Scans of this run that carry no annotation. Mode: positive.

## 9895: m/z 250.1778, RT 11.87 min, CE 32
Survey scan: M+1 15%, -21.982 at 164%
250.1778/100

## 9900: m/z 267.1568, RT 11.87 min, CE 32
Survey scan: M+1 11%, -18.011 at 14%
235.2078/100;169.0923/88;267.1603/85;235.1311/61;167.0850/60;168.0900/33;249.1479/14;234.2030/10;84.9602/10;250.1794/9;252.8925/7;95.0860/5

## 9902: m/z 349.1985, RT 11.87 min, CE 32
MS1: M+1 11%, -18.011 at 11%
349.1961/100;167.0862/4;335.0981/3;295.2253/3;90.0904/1;317.0968/1;196.2330/1

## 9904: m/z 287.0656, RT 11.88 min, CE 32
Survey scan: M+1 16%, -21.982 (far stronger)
287.0649/100;118.9715/8;84.9597/7;258.8793/5;220.8828/4;218.8685/4;240.8686/3;120.9865/2;273.0956/2;60.0805/2;202.8738/2

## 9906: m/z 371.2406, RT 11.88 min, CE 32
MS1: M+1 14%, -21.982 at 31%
371.2438/100;202.8759/4;322.9562/3;218.8671/3;304.9463/3

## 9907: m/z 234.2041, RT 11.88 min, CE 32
234.2041/100;202.0491/3;145.0498/3;174.0525/2;84.9597/2;220.0281/1;55.9349/1;165.9932/1;102.9465/1;90.9476/1;72.9375/1;156.0419/1;158.9738/1;173.0475/1;201.0447/1;207.0539/1;142.9784/1;71.9293/1;132.9599/1;56.9654/1;144.9584/1

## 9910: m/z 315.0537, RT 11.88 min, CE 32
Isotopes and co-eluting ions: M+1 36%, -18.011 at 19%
301.0577/100;301.1266/96;84.9596/31;287.1565/27;88.0764/26;144.9959/22;80.9472/22;315.0523/21;171.0217/21

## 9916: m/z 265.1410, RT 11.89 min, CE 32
167.0856/100

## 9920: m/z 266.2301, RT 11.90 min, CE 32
234.2041/100;168.0891/38;266.2313/14;167.0859/7;237.9084/6;248.2176/4;84.9596/3;219.8994/2

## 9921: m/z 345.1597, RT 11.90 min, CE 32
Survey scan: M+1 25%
331.1436/100;285.1567/93;313.1519/93;296.9545/28;267.1472/28;72.9376/23;55.9347/18;281.1086/16;130.9669/14;284.1548/14;314.9664/14;112.9558/13;143.9740/12;278.9428/12;90.9481/11;128.9642/11;71.9292/10;88.9552/10;125.9634/10;105.9355/10;167.0854/10;202.8729/9

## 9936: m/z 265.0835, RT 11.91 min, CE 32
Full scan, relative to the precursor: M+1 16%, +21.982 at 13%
167.0856/100;233.2022/12;220.9969/7;84.9601/6;202.9855/5;237.9109/5;251.0101/5;227.9538/4;232.9962/3;234.9621/3;146.9755/3;208.8860/2;220.9473/2

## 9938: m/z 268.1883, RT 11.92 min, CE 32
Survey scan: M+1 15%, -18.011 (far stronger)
268.1886/100;250.1779/59;250.2383/2;80.9477/1;84.9596/1

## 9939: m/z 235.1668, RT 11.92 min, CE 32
235.1690/100;84.9599/11;207.0556/9;189.0438/7;163.0272/5;188.9677/5;203.0588/4;206.9318/4;179.1084/4;220.9096/4;106.9649/3;202.8996/3;145.0180/3;100.9921/3;72.9376/3;188.9197/3

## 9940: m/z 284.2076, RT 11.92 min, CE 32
252.1837/100;284.2110/73;84.9595/21;250.1792/15;251.1796/13;238.8718/8;255.8838/7;269.8902/7;256.8837/6;248.1605/4;266.1408/3;258.8742/3;271.1197/3;237.8720/3;237.9605/3;230.8689/2;188.0233/2

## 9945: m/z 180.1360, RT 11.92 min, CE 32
84.9598/100;102.9691/16;116.9859/12;100.9525/11;88.9525/11;134.9954/8;145.9667/6;87.9448/5;70.9419/5;149.0244/5;105.9555/4;69.9340/3;163.0392/3;120.9796/3;163.9783/3;117.9550/3;53.9395/2;118.9636/2;134.9745/2;123.9655/2;106.9640/2

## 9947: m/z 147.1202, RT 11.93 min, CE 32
147.1169/100;105.0710/79;132.9586/68;119.0857/58;72.9372/47;90.9476/40;116.9635/38;102.9488/27;56.9424/25;104.9633/23;86.9539/20;102.9678/15

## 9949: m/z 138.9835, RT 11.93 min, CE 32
87.7503/100;71.4481/93

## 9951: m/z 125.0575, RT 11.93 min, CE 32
111.0235/100;92.9019/68;108.9412/54;110.9567/34;93.0131/25;92.9489/15;125.0584/13;97.0076/12;95.9333/9;97.0643/9;62.9360/9;110.9132/8;96.9413/8;78.9971/6;104.9482/5;74.9306/5;61.9279/5;106.9648/4;107.0850/4;55.0543/4;77.9230/4;105.0961/4

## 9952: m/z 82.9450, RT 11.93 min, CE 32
55.0545/100;56.0498/31

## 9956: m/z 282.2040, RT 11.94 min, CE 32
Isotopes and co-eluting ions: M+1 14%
250.1777/100;282.2043/59;250.1171/2

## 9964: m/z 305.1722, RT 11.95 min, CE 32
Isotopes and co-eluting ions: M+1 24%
305.1688/100;218.8684/20;220.8837/17;202.8728/11;201.8647/6;219.8728/5;67.9351/4;203.8805/3;290.9613/3;242.9041/3;273.1476/3;234.9004/3;276.8539/3;230.8708/2;102.9485/2;51.9404/2;84.9597/2;216.8896/2;258.8448/1;84.9371/1;218.9164/1;291.1072/1

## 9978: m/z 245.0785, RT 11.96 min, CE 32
183.9124/100;218.8682/65;217.0755/58;231.0424/55;220.8828/48;84.9597/45;217.9538/40;203.8806/38;201.0229/35;217.0311/33;199.9442/33;212.9439/28;201.9214/27;198.9664/24;199.0240/23;202.8738/22;203.9373/20;84.9372/19;213.0376/17;213.9578/16;118.9798/15;231.9691/15

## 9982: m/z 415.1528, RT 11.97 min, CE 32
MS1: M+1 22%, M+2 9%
142.9387/100;142.9639/3

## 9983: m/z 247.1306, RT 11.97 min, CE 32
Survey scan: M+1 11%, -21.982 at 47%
219.0911/100;247.1298/78;219.0282/34;233.0438/30;201.0802/25;184.9112/23;237.1029/23;232.9301/19;189.0170/18;84.9600/16;203.0325/13;201.0181/13;171.0066/12;218.9552/11;158.9287/11;183.9139/11;200.9482/10;214.9186/8;215.0286/8;214.9617/8;204.9350/7;183.0702/6

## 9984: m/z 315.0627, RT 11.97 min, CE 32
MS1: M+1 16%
187.0757/100;301.0590/93;297.0515/70;72.9377/24;223.0626/23;300.9349/21;241.0787/21;280.9437/19;283.0544/19;84.9598/19;133.0246/15

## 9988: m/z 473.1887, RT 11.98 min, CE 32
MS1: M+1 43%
427.1483/100;445.1600/97;142.9382/76;164.9217/51;154.9332/30;347.1886/21;329.1780/20;172.9434/19;80.9479/19;409.1343/18;136.9230/14

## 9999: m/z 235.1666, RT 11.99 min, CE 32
207.0581/100;219.0320/99;189.0450/87;221.0313/66;84.9602/65;179.1067/55;163.0284/48;100.9910/44;145.0176/33;176.9863/32;188.9699/28;206.9267/28;202.9828/25;106.9646/24;104.9483/23;140.8961/23;156.9587/21

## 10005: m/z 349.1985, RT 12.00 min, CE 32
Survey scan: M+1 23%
349.1967/100;99.0795/1;70.0264/1;60.9992/1

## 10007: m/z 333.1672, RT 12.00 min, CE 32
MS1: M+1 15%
333.1642/100;218.8656/5;220.8796/2;301.1437/2;109.0643/2

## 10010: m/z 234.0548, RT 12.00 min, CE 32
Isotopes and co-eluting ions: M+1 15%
174.0515/100;220.0347/100;220.0952/96;202.0503/94;145.0490/91;90.9481/48;84.9598/33;202.0847/32;132.9597/28;219.0906/28;173.0503/26;72.9368/25;142.9797/25;201.0446/24;218.0414/24;219.9758/23;177.9876/23;158.9747/22;55.9347/20;165.9937/19;102.9479/18;128.9652/17

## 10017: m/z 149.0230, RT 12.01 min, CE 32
84.9599/100;149.0238/49;74.8961/9;62.2010/8;60.1546/8;68.4602/8

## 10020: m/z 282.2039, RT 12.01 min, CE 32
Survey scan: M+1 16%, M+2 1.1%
250.1778/100;282.2047/60

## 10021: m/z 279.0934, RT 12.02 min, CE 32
219.0909/100;279.0937/46;201.0805/30;237.1006/22;233.1079/14;183.0692/10;149.0234/7;201.0445/6;251.1218/3;57.0703/3;247.0865/3;84.9595/2

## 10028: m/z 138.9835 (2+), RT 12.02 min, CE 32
131.6762/100;141.7628/96;159.9910/95;266.4680/92;157.1961/90;149.7020/89;62.2316/86;134.5363/86;107.3158/86;175.2814/85;108.9925/84;117.0197/84;257.8605/83;95.2656/83;213.2458/83;272.7751/81;63.3121/80;58.5418/80;121.5374/79;195.1419/79;217.7770/79;157.5720/79

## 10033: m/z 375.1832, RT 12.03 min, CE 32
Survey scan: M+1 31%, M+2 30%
57.0702/100;361.1734/36;100.9496/31;343.1652/30;64.0113/24

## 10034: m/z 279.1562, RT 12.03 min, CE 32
219.0913/100;201.0808/27;237.1008/24;279.1577/22;233.1087/14;149.0234/12;183.0694/9;201.0452/9;84.9596/5;232.9256/3;57.0702/3;251.1191/3;80.9477/2;208.8859/2;247.0828/2;237.0497/2

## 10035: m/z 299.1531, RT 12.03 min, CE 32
219.0897/100;201.0808/39;281.0486/36;173.0496/36;285.0292/28;203.0359/25;255.8626/25;283.0412/24;285.8592/23;272.8558/22;254.8538/19;84.9603/19;57.0702/18;219.0475/18;237.1014/16;170.0620/16;212.1316/15;225.0985/14;85.9639/13

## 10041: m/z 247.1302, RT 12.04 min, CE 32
219.0904/100;247.1304/43;201.0799/26;237.1010/23;183.0697/8;233.1070/8;233.0440/5;219.0314/4;184.9123/4;84.9601/4;232.9270/3;189.0169/3;183.9120/2;201.0153/2;56.9640/2

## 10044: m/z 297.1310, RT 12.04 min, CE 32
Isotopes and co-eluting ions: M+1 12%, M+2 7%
297.1324/100;283.0305/33;281.0512/24;265.0179/10;253.8660/9;267.0022/8;285.0480/7;201.0435/5;84.9597/4;73.0468/4;283.9181/4;283.0979/4;217.0404/4;144.9978/4;219.0480/3;268.9051/3;57.9352/3;91.0571/3;268.8238/3;265.0812/3;225.0481/3;57.0704/3

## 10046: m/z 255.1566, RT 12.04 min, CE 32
84.9597/100;139.0729/38;240.9366/34;222.9939/33;196.9196/32;213.0100/31;223.1322/31;241.0398/25;195.0001/23;225.0437/23;223.0635/17;164.9878/17;80.9480/16;226.9847/16;208.9793/16;190.9686/14;214.9298/14;198.9273/13;227.0269/13;196.9561/13;240.9960/13;95.0861/11

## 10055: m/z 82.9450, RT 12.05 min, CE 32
55.0546/100;56.0499/33

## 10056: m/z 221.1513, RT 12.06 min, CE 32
221.1549/100;163.0058/58;175.0060/44;84.9598/33;161.0128/24;144.9956/18;99.0807/17;160.9888/17;118.9806/16;90.9769/15;207.0117/15;179.0218/10;147.1196/8;132.9982/7;174.9002/6

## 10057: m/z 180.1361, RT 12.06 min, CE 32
84.9598/100;102.9694/15;116.9860/13;88.9525/12;100.9524/9;134.9953/8;145.9667/5;87.9445/5;70.9415/5;149.0235/4;69.9340/3;105.9550/3;120.9799/3;163.0387/3;117.9553/3;163.9780/3;103.9395/3;53.9393/3;127.9562/2;106.9637/2;134.9747/2

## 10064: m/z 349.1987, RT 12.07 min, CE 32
349.1941/100;148.8409/2;272.9804/2;216.8716/2;306.3134/2

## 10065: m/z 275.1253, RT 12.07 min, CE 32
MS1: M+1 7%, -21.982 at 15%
275.1227/100;84.9590/5;260.9008/3;229.0727/3;139.0723/2;246.8505/2;257.1125/2;233.1035/2;220.8787/2;149.0970/1;52.0141/1;206.8876/1;208.9065/1;51.9400/1;94.0238/1;158.1902/1

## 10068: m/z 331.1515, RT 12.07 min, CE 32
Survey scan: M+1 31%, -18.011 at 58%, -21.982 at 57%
171.1373/100;98.9838/90;84.9594/81;286.0095/56;179.9076/50;157.9475/47

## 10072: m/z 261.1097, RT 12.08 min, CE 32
135.0127/100;153.0242/74;214.9618/72;219.0914/65;84.9599/48;201.0446/48;169.9253/40;204.9400/36;168.9245/30;203.9393/29;115.0078/26;173.0506/26;232.9663/25;247.0473/24;213.9611/24;186.9288/23;185.9305/20;80.9477/20;113.0756/19;51.9405/17;116.9846/16

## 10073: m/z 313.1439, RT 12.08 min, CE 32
299.0610/100;91.0542/42;149.0243/26;281.0490/17;283.0278/13;313.1458/11;296.9574/8;265.0180/7;220.8822/7;297.0455/7;80.9474/5;299.1189/4;202.8719/4;266.8691/4;285.1530/4;98.9883/4;84.9376/4

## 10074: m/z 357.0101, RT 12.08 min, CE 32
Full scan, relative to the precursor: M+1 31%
86.0964/100;58.0661/59;202.8724/56;296.9589/51;220.8800/48;75.9404/47;62.0882/46

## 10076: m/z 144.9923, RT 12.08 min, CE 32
84.9598/100;102.9705/11;98.9868/10;100.9577/5;116.9974/4;99.0442/3;88.0760/3;71.9523/2

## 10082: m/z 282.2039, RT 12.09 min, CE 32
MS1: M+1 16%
250.1778/100;282.2050/60

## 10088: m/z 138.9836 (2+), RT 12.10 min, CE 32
85.6021/100;273.7614/84;112.1078/79

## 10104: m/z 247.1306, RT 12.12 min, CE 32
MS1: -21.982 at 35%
247.1288/100;219.0906/46;219.0269/30;233.0427/24;184.9121/18;232.9247/17;84.9593/14;201.0158/13;171.0069/12;189.0174/12;237.1012/12;201.0815/11;158.9281/11;200.9448/10;183.9117/10;215.0288/10;218.9551/10;203.0316/9;215.0929/7;186.9219/6;214.9611/6;204.9365/5

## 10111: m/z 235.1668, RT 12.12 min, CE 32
207.0558/100;84.9599/90;189.0441/70;206.9278/45;220.9086/39;140.8958/36;179.1082/35;188.9687/35;163.0270/35;221.0310/33;100.9906/28;189.0088/26;64.9221/26;170.9587/23;188.9141/23;202.8943/22;57.0702/22;145.0183/22;106.9645/22;156.8937/22;72.9378/21;203.0595/20

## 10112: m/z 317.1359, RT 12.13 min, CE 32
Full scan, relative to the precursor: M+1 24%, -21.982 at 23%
201.0435/100;302.9468/55;200.8794/49;84.9605/46;173.0489/46;271.1244/44;216.8714/40;245.0817/38;218.8889/38;152.8493/29;172.9924/29

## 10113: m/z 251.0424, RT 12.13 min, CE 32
173.0116/100;206.9814/98;161.0115/63;236.9915/58;188.9695/55;218.9790/40;84.9597/33;219.0178/32;98.9848/27;223.0670/27;80.9486/25;99.0794/25;158.9936/21;143.0014/19;173.0443/19;219.0584/18;177.0508/16;59.0495/13

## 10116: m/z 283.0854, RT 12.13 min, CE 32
250.1778/100;251.1814/63;84.9601/13;269.8919/8;223.0658/5;269.1109/5;255.8811/5;72.9387/4;95.0861/3

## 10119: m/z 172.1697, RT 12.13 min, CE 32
159.0132/100;158.0172/32;172.1700/27;130.9818/10;96.9627/9;116.9662/8;156.9972/7;80.9452/6;144.9973/5;112.9693/4;141.0024/4;116.1071/4;98.9556/4;129.9855/3;130.1594/3;158.9643/3;159.9844/3;115.9706/2;140.9528/2;131.9534/2

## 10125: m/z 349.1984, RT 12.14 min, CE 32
349.1931/100;279.0634/4;216.8725/3;109.1012/2

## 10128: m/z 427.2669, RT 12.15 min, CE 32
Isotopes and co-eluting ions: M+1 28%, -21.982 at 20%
427.2672/100;106.8081/1

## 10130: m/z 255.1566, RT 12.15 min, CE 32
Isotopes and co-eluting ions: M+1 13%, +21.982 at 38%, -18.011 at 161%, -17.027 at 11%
84.9598/100;255.1555/53;213.0087/43;240.9378/39;196.9227/39;222.9959/35;139.0726/33;225.0421/30;241.0425/26;208.9788/23;194.9990/22;240.9996/22;80.9478/20;227.0240/20;223.0637/18;168.9262/16;241.9534/15;223.1318/15;226.9831/14;196.9575/13;203.9398/12;214.9320/12

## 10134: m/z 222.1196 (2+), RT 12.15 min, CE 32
225.0432/100;227.0245/12;84.9599/8;207.0338/7;164.0079/4;173.0489/3;158.0592/3;149.9609/3;213.1153/3;426.2968/3;225.0953/3;435.6100/3;105.9353/3

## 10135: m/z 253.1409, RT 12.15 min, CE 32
253.1400/100;221.1518/19;84.9598/16;238.9438/9;175.0062/6;98.9844/4;225.1476/3;238.8682/3;206.9243/3;123.0409/3;220.9365/3;163.0066/3;221.0119/2;224.9302/2;61.9976/2

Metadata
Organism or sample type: Homo sapiens
MS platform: Thermo Q Exactive HF-X Orbitrap
Run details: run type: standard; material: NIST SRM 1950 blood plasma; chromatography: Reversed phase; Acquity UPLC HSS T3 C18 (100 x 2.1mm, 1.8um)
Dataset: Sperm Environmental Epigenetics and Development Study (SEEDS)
